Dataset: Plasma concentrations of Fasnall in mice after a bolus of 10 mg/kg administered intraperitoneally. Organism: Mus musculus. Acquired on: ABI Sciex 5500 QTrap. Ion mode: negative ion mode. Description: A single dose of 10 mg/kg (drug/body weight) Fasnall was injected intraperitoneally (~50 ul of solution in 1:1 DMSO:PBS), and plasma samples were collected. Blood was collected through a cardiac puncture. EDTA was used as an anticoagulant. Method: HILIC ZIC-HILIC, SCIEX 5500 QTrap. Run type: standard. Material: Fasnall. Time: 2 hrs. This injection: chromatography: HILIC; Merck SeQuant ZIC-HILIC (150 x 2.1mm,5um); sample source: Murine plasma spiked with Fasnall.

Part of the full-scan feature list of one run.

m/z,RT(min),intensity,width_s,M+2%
255.230,1.34,8.1e5,19,-
253.217,1.36,2.8e5,16,-
227.202,1.36,7.6e4,14,-
269.249,1.44,6.4e4,13,-
143.108,1.47,5.2e4,12,-
227.202,2.07,1.7e3,11,-
227.202,2.53,3.0e3,18,-
88.052,2.63,1.6e4,20,-
73.030,2.66,4.6e4,12,-
87.009,3.13,1.3e7,14,-
71.014,3.13,2.6e5,12,-
73.030,3.17,5.4e4,16,-
59.015,3.37,5.3e4,75,-
62.033,3.41,3.3e6,75,-
147.045,3.73,3.4e5,12,-
59.014,4.02,4.7e5,75,-
44.998,4.12,1.1e6,122,-
78.960,4.65,3.1e3,13,-
78.960,4.68,3.1e3,7,-
120.012,4.96,8.8e3,6,-
78.960,5.23,7.0e2,13,-
78.960,5.42,3.5e2,9,-
78.960,5.54,4.1e2,15,-
120.012,5.60,7.9e3,11,-
99.009,5.60,8.1e2,14,-
79.957,5.60,7.2e2,19,-
78.960,5.86,4.7e2,5,-
78.960,5.91,3.5e2,19,-
73.033,6.10,1.2e4,15,-
120.012,6.13,3.1e4,13,-
102.056,6.29,6.3e4,11,-
128.035,6.29,1.4e4,11,-
78.960,6.32,1.8e2,17,-
79.957,6.38,1.9e6,11,-
87.009,6.51,8.6e3,11,-
88.040,6.54,2.3e4,11,-
115.004,6.54,5.4e3,11,-
128.035,6.57,1.1e4,13,-
115.004,6.66,2.2e3,8,-
120.012,6.72,5.1e3,6,-
73.033,6.76,2.7e6,11,-
99.009,6.76,3.2e5,11,-
88.040,7.05,3.9e3,10,-
120.012,7.11,2.8e4,10,-
120.012,7.18,3.2e4,12,-
74.007,7.18,1.0e4,14,-
115.004,7.31,2.2e6,12,-
71.014,7.31,6.5e5,12,-
88.040,7.34,2.0e3,6,-
71.014,7.44,3.1e5,12,-
120.012,7.70,2.5e4,8,-
71.014,8.09,1.0e4,14,-
87.009,8.15,2.0e3,20,-
71.014,8.52,1.0e4,15,-
111.009,8.72,2.4e6,30,-
173.009,8.97,3.4e5,18,-
